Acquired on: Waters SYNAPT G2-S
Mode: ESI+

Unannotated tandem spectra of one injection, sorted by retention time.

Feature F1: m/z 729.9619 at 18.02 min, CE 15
229.1423: 55%;
301.8013: 61%;
322.1234: 100%;
323.7975: 36%;
370.8001: 71%;
388.9840: 41%;
396.2030: 52%;
399.8129: 36%;
415.7487: 45%;
421.9124: 46%;
435.7430: 39%;
459.8078: 91%;
485.2079: 98%;
492.2780: 73%;
520.7080: 40%;
526.7120: 38%;
542.2535: 89%;
550.7642: 54%;
556.6774: 36%;
572.5877: 36%;
588.6768: 38%;
589.3718: 66%;
593.2106: 59%;
618.6138: 43%;
676.5707: 41%;
681.3987: 55%;
690.1505: 89%;
696.9630: 88%

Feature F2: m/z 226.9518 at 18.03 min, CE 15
130.0666: 100%;
132.9022: 48%;
148.9113: 40%;
150.9156: 50%

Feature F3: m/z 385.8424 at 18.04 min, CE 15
134.0294: 58%;
136.0529: 51%;
145.1048: 69%;
193.9390: 53%;
206.9008: 44%;
235.8566: 66%;
246.0533: 47%;
247.8392: 85%;
254.8438: 78%;
254.8531: 100%;
255.8531: 56%;
293.3534: 47%;
295.0831: 41%;
301.8008: 75%;
307.8076: 53%;
308.8334: 53%;
321.8127: 46%;
323.8275: 49%;
325.8283: 47%;
327.3813: 44%;
327.8107: 64%;
328.8129: 42%;
339.8298: 66%;
345.8083: 49%;
351.8493: 49%;
352.8195: 54%;
354.9925: 53%;
357.8396: 42%

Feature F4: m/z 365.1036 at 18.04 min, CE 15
189.8813: 26%;
192.8384: 40%;
198.0293: 18%;
212.8588: 16%;
217.8687: 16%;
229.0813: 17%;
229.8435: 26%;
230.8347: 34%;
247.9595: 21%;
250.8374: 27%;
262.8479: 24%;
263.8531: 17%;
269.7992: 16%;
274.8424: 20%;
276.8122: 26%;
280.9157: 17%;
286.7947: 17%;
291.8456: 17%;
295.1812: 60%;
300.8159: 20%;
300.8452: 31%;
301.8477: 28%;
309.8023: 41%;
311.8171: 17%;
317.8516: 17%;
328.7709: 20%;
337.8240: 20%;
365.1031: 100%

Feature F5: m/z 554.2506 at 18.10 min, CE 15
113.0141: 86%;
182.9759: 25%;
220.8376: 27%;
258.8239: 30%;
299.1746: 24%;
345.7433: 27%;
346.8169: 24%;
350.8949: 31%;
351.8617: 34%;
352.7728: 36%;
365.9386: 34%;
390.8447: 26%;
411.7417: 41%;
426.7340: 24%;
428.7181: 26%;
431.9236: 38%;
442.8603: 23%;
445.7127: 49%;
451.7471: 40%;
476.2099: 29%;
490.7141: 24%;
500.2030: 32%;
513.9868: 31%;
518.2260: 34%;
519.7412: 23%;
536.2278: 45%;
537.2405: 25%;
554.2424: 100%

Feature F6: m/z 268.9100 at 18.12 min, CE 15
103.0676: 42%;
112.9014: 61%;
118.9186: 60%;
118.9231: 17%;
124.9392: 21%;
132.9041: 100%;
171.8544: 37%;
178.9222: 26%;
180.9415: 20%;
181.9248: 29%;
192.8678: 29%;
206.9198: 46%;
210.8747: 30%;
211.8105: 18%;
232.1562: 18%;
233.8618: 25%;
235.1381: 24%;
252.9296: 45%;
252.9434: 27%;
253.2549: 19%

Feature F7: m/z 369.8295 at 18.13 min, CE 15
136.0649: 33%;
151.0867: 66%;
184.8852: 36%;
189.8705: 33%;
195.8850: 33%;
196.9173: 34%;
204.8358: 41%;
206.8725: 52%;
209.9731: 36%;
232.8387: 52%;
249.0191: 84%;
250.8216: 60%;
250.8364: 41%;
256.8440: 50%;
262.7912: 31%;
263.7886: 33%;
265.0179: 33%;
267.8580: 57%;
269.8596: 43%;
272.8200: 81%;
280.8008: 41%;
282.7930: 36%;
293.8025: 33%;
299.6947: 59%;
312.7919: 69%;
327.0967: 100%;
338.7127: 55%;
345.8667: 69%

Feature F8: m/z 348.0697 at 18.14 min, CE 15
112.9001: 9%;
119.0383: 21%;
132.9021: 26%;
136.0624: 49%;
149.0638: 15%;
156.8897: 10%;
156.9260: 26%;
202.8404: 11%;
204.8340: 100%;
211.8615: 18%;
218.8243: 11%;
219.8714: 9%;
220.8668: 9%;
223.8455: 14%;
225.7883: 9%;
228.9390: 13%;
242.8447: 11%;
249.8416: 15%;
251.8669: 10%;
266.8304: 39%;
275.8603: 12%;
283.8377: 11%;
284.8130: 14%;
286.8335: 10%;
291.8122: 11%;
307.8549: 13%;
310.7982: 10%;
314.8378: 10%

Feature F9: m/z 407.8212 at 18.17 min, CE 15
154.8949: 41%;
172.0019: 41%;
173.8603: 34%;
182.0558: 32%;
190.8735: 86%;
210.9240: 37%;
230.8447: 32%;
244.8242: 32%;
244.8378: 34%;
245.8200: 44%;
252.8325: 32%;
276.8228: 90%;
281.7980: 35%;
287.0941: 34%;
294.8375: 34%;
298.8078: 100%;
299.0670: 49%;
301.7054: 75%;
303.7798: 37%;
304.8472: 30%;
307.2217: 42%;
311.2810: 34%;
321.0243: 38%;
333.8410: 39%;
344.8106: 33%;
363.1486: 66%;
367.0338: 34%;
389.9542: 39%

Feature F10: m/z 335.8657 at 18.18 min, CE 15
112.9250: 22%;
118.9233: 29%;
150.8660: 51%;
171.8584: 22%;
180.9181: 48%;
184.8347: 37%;
188.8616: 31%;
189.8679: 51%;
203.8565: 23%;
204.8342: 59%;
205.8394: 22%;
207.8434: 30%;
209.1351: 23%;
219.2682: 24%;
221.8520: 22%;
224.9091: 100%;
224.9161: 29%;
233.8655: 22%;
244.8400: 31%;
248.8726: 26%;
251.9085: 37%;
254.8382: 29%;
267.9178: 27%;
269.8603: 33%;
272.8423: 36%;
278.8377: 24%;
279.8531: 29%;
298.8177: 32%

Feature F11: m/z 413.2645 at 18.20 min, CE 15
114.0409: 42%;
188.8376: 28%;
204.8368: 28%;
230.8148: 28%;
250.8134: 57%;
259.7602: 26%;
260.7651: 50%;
265.7958: 73%;
265.8064: 100%;
271.8438: 28%;
274.8010: 30%;
282.8091: 46%;
283.8267: 32%;
295.7854: 45%;
304.7823: 42%;
308.7597: 41%;
310.8476: 41%;
311.7599: 26%;
312.7316: 30%;
327.8056: 36%;
329.7936: 31%;
335.8506: 34%;
348.8958: 37%;
355.8076: 51%;
357.0338: 33%;
369.8313: 32%;
377.7509: 27%;
413.2689: 50%

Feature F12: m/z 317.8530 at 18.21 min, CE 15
120.9537: 65%;
129.9051: 40%;
143.9760: 33%;
152.1612: 51%;
156.8928: 56%;
174.8356: 47%;
176.8119: 44%;
180.0818: 42%;
186.8775: 47%;
186.9234: 35%;
200.8190: 46%;
200.8456: 40%;
200.9030: 56%;
201.8673: 46%;
205.8457: 33%;
212.8430: 45%;
214.9890: 33%;
215.8547: 30%;
216.8371: 47%;
230.0252: 46%;
231.8390: 75%;
231.9208: 100%;
252.8617: 53%;
258.8521: 40%;
266.9445: 53%;
278.8561: 44%;
281.8735: 72%;
282.9180: 84%

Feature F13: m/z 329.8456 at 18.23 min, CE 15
105.0684: 52%;
140.9127: 41%;
190.9000: 48%;
193.8304: 39%;
194.9304: 48%;
204.8312: 62%;
206.8380: 69%;
208.8924: 95%;
213.1594: 46%;
217.8434: 80%;
218.8926: 59%;
220.8604: 87%;
228.8708: 39%;
232.8311: 45%;
240.8732: 43%;
244.8537: 84%;
249.8346: 51%;
260.7595: 87%;
261.8518: 51%;
269.8387: 48%;
271.2586: 57%;
289.8455: 47%;
290.8569: 100%;
293.8263: 75%;
297.0936: 41%;
297.8241: 39%;
301.1950: 67%;
308.8554: 43%

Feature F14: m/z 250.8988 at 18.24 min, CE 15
168.8777: 100%;
202.8730: 64%

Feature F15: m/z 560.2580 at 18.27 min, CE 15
136.0621: 8%;
220.9448: 5%;
230.1427: 7%;
278.8404: 4%;
345.8123: 4%;
355.9734: 5%;
356.8784: 5%;
358.8102: 5%;
368.7659: 8%;
373.6963: 5%;
374.0282: 7%;
379.7896: 6%;
385.9854: 6%;
397.6968: 4%;
400.8183: 4%;
404.4716: 10%;
405.6880: 4%;
425.8315: 6%;
429.7417: 5%;
438.7408: 8%;
466.6982: 4%;
470.7971: 5%;
479.5145: 7%;
491.7820: 4%;
498.6935: 5%;
519.8015: 13%;
521.6614: 4%;
560.2545: 100%

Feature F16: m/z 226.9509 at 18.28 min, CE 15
109.9036: 42%;
135.0695: 42%;
144.0431: 58%;
149.9112: 100%;
169.8717: 50%;
190.8588: 42%

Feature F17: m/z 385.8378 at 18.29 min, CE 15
132.9067: 43%;
181.1509: 43%;
218.8783: 52%;
219.8903: 42%;
232.8692: 62%;
243.7800: 42%;
250.1323: 38%;
254.8486: 38%;
254.9951: 70%;
256.8456: 82%;
256.8513: 51%;
257.0884: 57%;
265.8061: 100%;
267.8529: 45%;
269.9124: 53%;
272.8624: 64%;
274.8516: 52%;
279.8280: 64%;
279.8344: 53%;
292.7825: 67%;
293.8008: 55%;
295.9307: 43%;
297.9231: 43%;
308.8697: 87%;
316.7953: 38%;
327.8030: 55%;
333.7816: 63%;
340.8152: 45%

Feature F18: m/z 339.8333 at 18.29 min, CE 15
105.0725: 37%;
114.9834: 47%;
117.9061: 41%;
136.9021: 26%;
181.8632: 29%;
184.8574: 21%;
189.8691: 40%;
190.8372: 48%;
204.8278: 31%;
204.8353: 100%;
206.8463: 24%;
206.9043: 25%;
208.8368: 20%;
211.8468: 21%;
216.8326: 44%;
221.8059: 25%;
234.8498: 41%;
248.8760: 23%;
249.8495: 30%;
251.8500: 43%;
262.8821: 28%;
269.8207: 36%;
274.0628: 44%;
276.8254: 24%;
280.8375: 25%;
281.8310: 20%;
294.1086: 32%;
294.8335: 74%

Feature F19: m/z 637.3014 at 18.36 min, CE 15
135.0046: 40%;
288.9184: 40%;
310.8570: 40%;
327.0984: 58%;
330.9342: 69%;
333.7459: 88%;
334.0637: 46%;
342.8441: 67%;
344.0224: 38%;
345.7514: 75%;
390.8223: 40%;
461.0132: 60%;
469.7728: 44%;
484.7871: 54%;
486.7350: 44%;
509.7096: 77%;
509.8713: 100%;
523.7404: 54%;
527.7194: 44%;
528.7289: 48%;
529.7294: 50%;
532.6609: 44%;
569.1284: 46%;
577.1911: 44%;
585.1761: 42%;
592.2050: 58%;
595.8488: 46%;
603.6591: 50%

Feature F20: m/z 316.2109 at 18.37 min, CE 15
127.8881: 33%;
128.9475: 28%;
151.8302: 24%;
171.8573: 19%;
172.8640: 62%;
179.0859: 22%;
183.8583: 22%;
190.8528: 54%;
201.0361: 30%;
204.8375: 33%;
207.9901: 68%;
211.8692: 100%;
212.8400: 26%;
223.8299: 62%;
225.8497: 40%;
225.9074: 32%;
228.8183: 24%;
229.0584: 51%;
232.8515: 21%;
233.1300: 31%;
236.8808: 29%;
237.0759: 67%;
254.8772: 38%;
254.9009: 43%;
257.8704: 19%;
273.8893: 26%;
278.8542: 22%

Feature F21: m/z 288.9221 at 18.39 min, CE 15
109.0776: 39%;
128.8737: 35%;
144.8678: 37%;
145.8990: 37%;
158.8721: 37%;
159.8041: 62%;
172.8640: 37%;
173.8739: 37%;
180.8599: 50%;
183.8570: 35%;
189.8693: 40%;
194.2209: 52%;
195.2341: 36%;
196.9171: 46%;
199.0960: 89%;
202.8965: 35%;
209.9837: 48%;
211.8702: 50%;
212.8681: 100%;
212.8764: 59%;
213.8687: 40%;
217.1250: 81%;
229.8481: 35%;
229.8710: 67%;
230.8821: 39%;
231.8626: 94%;
236.8692: 40%;
270.9747: 42%

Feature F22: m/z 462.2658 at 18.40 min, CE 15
105.0707: 51%;
126.0238: 100%;
140.0683: 50%;
143.0880: 57%;
147.1131: 40%;
147.1175: 40%;
157.1023: 59%;
199.1481: 80%;
200.9952: 43%;
204.0001: 39%;
209.1368: 66%;
212.1555: 39%;
213.0160: 45%;
218.8789: 62%;
243.1685: 42%;
248.2325: 54%;
252.0688: 48%;
277.8361: 70%;
281.1856: 59%;
321.8119: 68%;
321.8595: 43%;
337.2540: 66%;
341.7697: 74%;
345.1664: 39%;
408.7380: 41%;
426.7344: 41%;
462.2622: 97%;
462.2717: 55%

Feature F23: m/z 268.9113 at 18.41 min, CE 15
155.8811: 70%;
189.8638: 47%;
192.8716: 45%;
194.8692: 100%;
208.9013: 27%;
209.8697: 42%;
209.8794: 26%;
209.8915: 32%;
227.8890: 25%;
228.8931: 49%;
230.8807: 21%;
233.8591: 33%;
237.8324: 26%;
244.9355: 22%;
251.8674: 34%

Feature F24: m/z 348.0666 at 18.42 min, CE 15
119.0354: 5%;
136.0601: 13%;
136.0644: 9%;
137.0640: 8%;
140.9178: 5%;
150.9170: 6%;
173.0823: 7%;
196.8840: 10%;
198.8943: 7%;
204.8331: 100%;
214.8733: 7%;
215.0847: 15%;
229.8354: 6%;
229.8660: 7%;
244.2439: 5%;
245.8891: 6%;
247.8235: 7%;
248.8252: 31%;
249.8384: 11%;
250.8252: 6%;
250.8324: 6%;
266.8380: 11%;
269.0388: 7%;
272.8304: 6%;
272.8522: 9%;
284.8333: 8%;
314.8533: 5%;
329.8477: 6%

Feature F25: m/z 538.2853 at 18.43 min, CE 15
130.0519: 50%;
136.9713: 50%;
148.0030: 100%;
250.8764: 44%;
281.2352: 47%;
330.8826: 64%;
357.7984: 45%;
393.9957: 45%;
395.2534: 48%;
397.0602: 45%;
413.2660: 70%;
414.2763: 91%;
415.2816: 58%;
421.8002: 52%;
426.8121: 53%;
438.6999: 77%;
444.7955: 58%;
449.7503: 56%;
454.8015: 48%;
458.6834: 50%;
469.2011: 55%;
484.2363: 93%;
484.2553: 90%;
492.7927: 64%;
495.7384: 52%;
502.2621: 64%;
504.2681: 48%;
520.2718: 73%

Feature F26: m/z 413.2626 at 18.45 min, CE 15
152.9160: 37%;
156.0128: 34%;
204.8347: 37%;
211.8500: 24%;
229.8460: 31%;
256.8463: 62%;
265.8090: 76%;
266.8101: 43%;
267.8135: 49%;
281.0355: 34%;
281.8075: 100%;
283.8158: 56%;
287.7877: 40%;
295.8466: 25%;
301.1420: 36%;
302.8470: 25%;
304.9308: 34%;
306.7673: 53%;
322.7986: 41%;
324.7767: 25%;
328.8636: 24%;
354.8047: 37%;
355.6767: 40%;
355.7938: 40%;
367.8311: 26%;
379.7953: 37%;
380.7628: 33%;
397.8138: 34%

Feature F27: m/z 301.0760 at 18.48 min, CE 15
102.0929: 39%;
105.0708: 58%;
123.1164: 46%;
123.1225: 100%;
128.8940: 62%;
131.0863: 74%;
141.8900: 39%;
145.8694: 53%;
148.9907: 46%;
156.0806: 41%;
158.8615: 46%;
162.8781: 74%;
172.8557: 43%;
181.0592: 50%;
183.8465: 43%;
199.1157: 41%;
204.8313: 54%;
206.9009: 43%;
209.1231: 72%;
209.8760: 50%;
210.8794: 91%;
213.1468: 46%;
214.8789: 64%;
215.0912: 48%;
215.8289: 46%;
227.8887: 48%;
243.1444: 43%;
272.1743: 48%

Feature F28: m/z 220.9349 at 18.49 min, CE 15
116.9297: 60%;
168.9246: 58%;
174.8759: 52%;
205.6636: 100%

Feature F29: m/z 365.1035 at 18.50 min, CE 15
148.0631: 65%;
156.8884: 46%;
156.9748: 37%;
183.0444: 38%;
184.8157: 32%;
203.0531: 24%;
203.8514: 33%;
203.8656: 32%;
204.8315: 35%;
222.8397: 34%;
228.9284: 40%;
233.1573: 51%;
236.8084: 35%;
249.8494: 25%;
270.7977: 29%;
277.8062: 43%;
277.8137: 28%;
284.8472: 39%;
285.7990: 25%;
289.8446: 40%;
290.7922: 34%;
307.0876: 26%;
309.7975: 30%;
318.8484: 25%;
322.7943: 25%;
331.8319: 37%;
351.6980: 26%;
365.1060: 100%

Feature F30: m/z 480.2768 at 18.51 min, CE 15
140.9177: 35%;
140.9558: 52%;
149.0970: 37%;
153.9472: 41%;
165.1034: 40%;
183.1126: 58%;
187.1152: 40%;
197.1299: 57%;
223.8457: 37%;
231.0426: 74%;
238.8741: 79%;
246.8324: 41%;
277.8460: 46%;
303.7761: 40%;
311.2635: 51%;
319.2439: 42%;
338.2657: 100%;
351.0425: 37%;
362.8204: 43%;
374.7456: 56%;
392.2082: 68%;
392.8536: 40%;
396.7859: 44%;
400.8423: 43%;
415.7593: 43%;
439.1975: 54%;
439.3272: 56%;
462.2644: 56%

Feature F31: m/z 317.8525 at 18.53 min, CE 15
114.9196: 35%;
132.9054: 25%;
145.0321: 27%;
146.0568: 51%;
152.9041: 51%;
173.8901: 35%;
178.9267: 40%;
181.8753: 100%;
198.8311: 29%;
199.8324: 47%;
209.1327: 27%;
210.0879: 42%;
210.8839: 53%;
216.8351: 49%;
237.8358: 31%;
240.8632: 69%;
242.8220: 51%;
260.0663: 27%;
270.0901: 44%;
276.9072: 35%;
285.7669: 49%;
291.2074: 35%;
292.8697: 55%;
293.1039: 44%

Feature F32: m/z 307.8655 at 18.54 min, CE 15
117.9553: 4%;
143.9462: 4%;
144.9312: 3%;
150.9148: 6%;
158.0817: 5%;
162.0202: 3%;
162.9187: 4%;
180.8526: 3%;
190.8997: 3%;
192.8715: 6%;
193.8969: 8%;
197.8909: 2%;
202.8965: 4%;
209.8729: 100%;
210.0338: 2%;
210.8656: 3%;
210.8770: 8%;
210.8873: 4%;
222.8397: 3%;
227.8818: 10%;
227.8899: 4%;
229.0750: 3%;
231.8289: 3%;
246.9071: 3%;
248.9064: 4%;
250.8979: 29%;
251.9039: 3%;
268.9061: 4%

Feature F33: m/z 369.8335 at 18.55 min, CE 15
113.9655: 51%;
187.8585: 87%;
191.7896: 69%;
196.9136: 53%;
206.8443: 48%;
216.8352: 56%;
225.8415: 56%;
227.1447: 62%;
232.8373: 62%;
238.8643: 53%;
248.8485: 78%;
251.8293: 69%;
257.8476: 58%;
265.9565: 100%;
267.7749: 82%;
269.8428: 51%;
274.7967: 47%;
277.8386: 49%;
279.7904: 53%;
296.8414: 47%;
298.8316: 71%;
299.1570: 51%;
309.8046: 69%;
316.1197: 47%;
323.8479: 53%;
334.8021: 51%;
335.8059: 51%;
355.8163: 51%

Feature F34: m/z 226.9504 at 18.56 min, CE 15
132.9045: 100%;
149.9043: 70%

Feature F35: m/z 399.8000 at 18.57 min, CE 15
134.9961: 78%;
140.9173: 34%;
171.8602: 27%;
180.0760: 48%;
214.9151: 35%;
219.8683: 48%;
242.9402: 34%;
251.8697: 27%;
254.8523: 29%;
267.8212: 31%;
277.8317: 28%;
278.7611: 34%;
279.8241: 29%;
287.9732: 35%;
301.1652: 46%;
304.8275: 100%;
312.8193: 40%;
316.8149: 47%;
318.7550: 35%;
320.7562: 46%;
320.8187: 35%;
322.8457: 27%;
326.8080: 28%;
335.8500: 27%;
342.8277: 33%;
356.8098: 32%;
381.0871: 34%;
386.9377: 34%

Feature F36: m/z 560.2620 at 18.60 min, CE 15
140.9199: 4%;
158.9635: 4%;
200.9682: 5%;
231.8868: 8%;
296.9919: 5%;
317.7917: 5%;
334.1126: 4%;
340.8404: 9%;
349.3566: 6%;
365.7886: 5%;
366.9889: 4%;
390.6842: 4%;
405.8803: 6%;
417.7578: 5%;
423.8357: 5%;
438.3093: 7%;
455.7351: 5%;
457.7624: 5%;
462.7152: 4%;
468.7980: 6%;
492.0103: 9%;
496.2174: 8%;
497.7852: 5%;
498.6652: 4%;
499.7280: 4%;
538.3154: 4%;
544.7314: 5%;
560.2581: 100%

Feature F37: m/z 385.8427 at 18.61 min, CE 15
113.9079: 45%;
148.0339: 49%;
162.8776: 36%;
176.8876: 46%;
178.9083: 41%;
185.9418: 33%;
191.8243: 32%;
194.8839: 68%;
210.8365: 39%;
219.8417: 54%;
233.8364: 41%;
243.8369: 35%;
248.8270: 32%;
255.8528: 33%;
256.8454: 99%;
256.8517: 60%;
262.8926: 48%;
265.7965: 100%;
267.7928: 33%;
272.7946: 39%;
277.8290: 41%;
280.1206: 64%;
294.8791: 51%;
302.8550: 38%;
312.8726: 64%;
317.8636: 49%;
337.8643: 46%;
369.8150: 65%

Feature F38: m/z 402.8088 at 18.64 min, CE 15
119.0523: 61%;
149.1929: 51%;
160.9960: 43%;
177.8761: 61%;
198.8686: 71%;
208.9948: 61%;
210.9301: 73%;
212.9361: 80%;
215.2406: 49%;
222.9049: 63%;
228.8204: 55%;
241.8786: 41%;
243.0552: 43%;
245.9596: 37%;
252.0693: 55%;
252.8256: 100%;
264.8076: 38%;
266.8528: 43%;
280.8120: 63%;
282.8177: 41%;
296.8037: 39%;
299.7675: 41%;
302.8921: 39%;
320.7625: 39%;
326.8002: 82%;
330.8103: 47%;
349.2424: 63%;
380.0057: 45%

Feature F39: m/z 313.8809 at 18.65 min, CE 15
110.0136: 38%;
136.9326: 48%;
156.0778: 100%;
156.8925: 64%;
160.9176: 52%;
180.8974: 55%;
186.9131: 28%;
187.8354: 60%;
189.8355: 28%;
189.8482: 66%;
204.8309: 53%;
204.8866: 45%;
211.8787: 33%;
213.8263: 43%;
225.8501: 41%;
228.8436: 55%;
231.8823: 55%;
240.8738: 33%;
241.8496: 31%;
249.8289: 72%;
251.8307: 57%;
251.8397: 30%;
252.8345: 31%;
253.8846: 29%;
258.1355: 48%;
267.8522: 33%;
280.8303: 31%;
311.0801: 33%

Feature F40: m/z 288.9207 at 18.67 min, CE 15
112.8996: 25%;
129.0697: 30%;
132.9018: 63%;
134.9402: 28%;
141.0736: 31%;
144.8727: 54%;
153.9079: 28%;
154.0675: 71%;
156.8625: 35%;
156.8871: 28%;
160.9925: 44%;
191.8577: 38%;
196.2067: 90%;
198.8853: 30%;
204.8354: 33%;
209.8793: 35%;
211.8660: 97%;
211.8744: 19%;
212.8592: 74%;
212.8692: 100%;
229.8721: 30%;
233.2473: 60%;
254.8418: 73%;
261.7968: 24%

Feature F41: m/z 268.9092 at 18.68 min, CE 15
132.9008: 32%;
170.1130: 32%;
180.9231: 38%;
185.0421: 47%;
187.8560: 45%;
189.8671: 100%;
206.0860: 34%;
209.8709: 36%;
224.9130: 72%;
233.8600: 49%;
236.8607: 47%;
262.9154: 70%

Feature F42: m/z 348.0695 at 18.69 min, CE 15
121.0516: 11%;
136.0598: 11%;
136.0647: 26%;
150.0216: 11%;
156.8865: 20%;
187.0580: 13%;
187.8585: 24%;
202.8387: 17%;
203.8096: 16%;
204.8307: 100%;
204.8374: 65%;
213.8414: 19%;
222.8418: 70%;
226.8695: 13%;
229.8265: 15%;
248.8278: 15%;
249.8356: 10%;
258.9344: 12%;
265.8276: 16%;
266.8393: 21%;
267.3196: 15%;
267.8459: 12%;
269.8417: 14%;
271.8504: 23%;
275.8364: 16%;
285.8372: 11%;
287.9118: 10%;
323.3171: 14%

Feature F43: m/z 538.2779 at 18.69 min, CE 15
192.0443: 72%;
193.0286: 75%;
200.0426: 38%;
264.1003: 42%;
267.0840: 46%;
269.8784: 48%;
287.9619: 42%;
314.8146: 62%;
318.7304: 82%;
328.9731: 68%;
339.7954: 51%;
341.8223: 45%;
382.7293: 54%;
391.7449: 43%;
405.8473: 40%;
406.7783: 43%;
407.8150: 45%;
413.2750: 46%;
428.7502: 42%;
429.7288: 66%;
433.7730: 69%;
464.7410: 54%;
479.6927: 40%;
480.1737: 68%;
502.2623: 63%;
503.2473: 71%;
503.2691: 100%;
519.7126: 54%

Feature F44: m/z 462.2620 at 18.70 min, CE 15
105.0691: 47%;
106.1283: 37%;
126.0220: 74%;
126.9493: 34%;
156.0915: 41%;
182.9953: 56%;
185.1339: 48%;
187.1458: 38%;
195.1217: 66%;
202.1354: 44%;
222.9606: 34%;
224.9120: 45%;
230.1557: 36%;
258.7785: 100%;
283.8379: 38%;
284.8865: 43%;
288.7822: 34%;
288.7899: 35%;
316.8421: 41%;
319.7289: 53%;
324.8352: 45%;
325.7849: 48%;
329.7901: 37%;
337.2530: 56%;
339.2745: 73%;
340.7832: 71%;
371.7815: 35%;
404.7702: 37%

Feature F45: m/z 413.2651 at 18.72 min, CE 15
204.8345: 100%;
254.7971: 32%;
262.7736: 35%;
265.8074: 59%;
276.9228: 32%;
281.8094: 34%;
284.8292: 33%;
284.8551: 43%;
285.8145: 40%;
290.8882: 40%;
302.8253: 33%;
304.7578: 40%;
305.1117: 31%;
306.7776: 46%;
312.0543: 33%;
312.7975: 42%;
316.8517: 31%;
326.9666: 38%;
327.8008: 30%;
327.8126: 31%;
338.7573: 81%;
340.8881: 41%;
350.7722: 33%;
350.8909: 35%;
352.7761: 52%;
371.7800: 35%;
375.8210: 37%;
413.2667: 48%

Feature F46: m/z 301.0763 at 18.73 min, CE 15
128.8749: 59%;
134.8920: 48%;
137.9655: 44%;
144.8685: 29%;
156.8909: 26%;
157.1144: 21%;
169.1079: 24%;
170.0100: 30%;
170.9070: 29%;
186.8519: 33%;
192.8686: 82%;
199.8293: 35%;
209.8698: 100%;
214.8637: 29%;
226.8568: 52%;
226.8948: 32%;
227.1052: 30%;
229.8945: 24%;
232.8649: 23%;
235.9041: 42%;
237.2099: 52%;
240.8701: 33%;
242.8687: 44%;
245.0742: 35%;
256.2301: 27%;
258.9014: 39%;
265.8335: 41%;
270.1118: 27%

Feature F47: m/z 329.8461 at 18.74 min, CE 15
117.0763: 44%;
144.9312: 63%;
152.8969: 51%;
158.8697: 56%;
168.8790: 46%;
189.8302: 53%;
200.8429: 49%;
200.8786: 68%;
215.8771: 39%;
217.8425: 100%;
217.8599: 47%;
220.8022: 42%;
223.8952: 96%;
235.8821: 61%;
241.8683: 46%;
247.8256: 70%;
249.8337: 81%;
250.8232: 44%;
250.8338: 40%;
251.8262: 88%;
252.8396: 53%;
268.8742: 53%;
271.8495: 44%;
273.2633: 91%;
287.9031: 70%;
288.8453: 44%;
293.8329: 40%;
305.8594: 46%

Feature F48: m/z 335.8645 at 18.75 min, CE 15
140.8174: 41%;
147.9107: 39%;
181.0115: 59%;
186.8340: 62%;
188.9819: 46%;
189.8378: 44%;
189.8724: 49%;
195.1141: 44%;
206.8533: 49%;
209.8665: 39%;
210.1341: 44%;
218.8965: 51%;
223.8261: 66%;
223.8504: 100%;
224.9076: 95%;
233.8331: 49%;
236.9252: 46%;
242.9180: 56%;
250.8972: 57%;
252.8335: 62%;
254.8495: 51%;
255.8548: 100%;
263.8447: 42%;
278.8371: 55%;
293.8030: 54%;
299.8334: 79%;
299.8436: 56%;
299.8489: 45%

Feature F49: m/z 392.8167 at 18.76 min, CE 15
130.0663: 38%;
156.8911: 32%;
184.9484: 46%;
194.8740: 33%;
202.9931: 39%;
218.8779: 28%;
219.8321: 27%;
224.0746: 32%;
241.0261: 47%;
241.1464: 26%;
256.8450: 33%;
258.9227: 25%;
259.8275: 30%;
262.7984: 33%;
271.7990: 38%;
272.7944: 27%;
276.3470: 32%;
284.8152: 40%;
302.6914: 30%;
302.8160: 26%;
304.7954: 25%;
312.7859: 37%;
320.8500: 29%;
325.8168: 32%;
329.8518: 100%;
349.8028: 30%;
353.6716: 27%;
374.0260: 25%

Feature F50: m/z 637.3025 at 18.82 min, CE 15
148.9500: 40%;
169.8317: 35%;
250.8304: 48%;
276.8275: 47%;
288.9258: 72%;
333.8551: 35%;
364.8058: 36%;
368.3393: 48%;
411.8188: 35%;
433.7928: 43%;
433.8524: 49%;
436.0752: 39%;
458.7492: 41%;
466.7787: 55%;
469.0865: 51%;
495.6884: 73%;
504.7059: 36%;
510.3240: 100%;
514.7346: 40%;
527.6851: 39%;
531.0229: 72%;
533.2026: 57%;
572.1750: 49%;
576.2148: 49%;
591.6900: 75%;
593.6681: 39%;
619.6905: 37%;
620.6090: 51%

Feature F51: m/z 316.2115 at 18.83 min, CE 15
105.0711: 45%;
110.9762: 74%;
132.9043: 57%;
147.9745: 71%;
164.9268: 55%;
171.8572: 93%;
173.8337: 45%;
173.8676: 60%;
177.9722: 57%;
187.8540: 83%;
191.8454: 43%;
195.1119: 52%;
208.8892: 64%;
211.9033: 93%;
214.8796: 60%;
215.8230: 55%;
215.8303: 64%;
216.8841: 100%;
223.8353: 45%;
231.8584: 69%;
236.8712: 50%;
244.8640: 50%;
245.8368: 45%;
254.8486: 54%;
254.8729: 52%;
272.8557: 40%;
279.3489: 79%;
283.7864: 38%
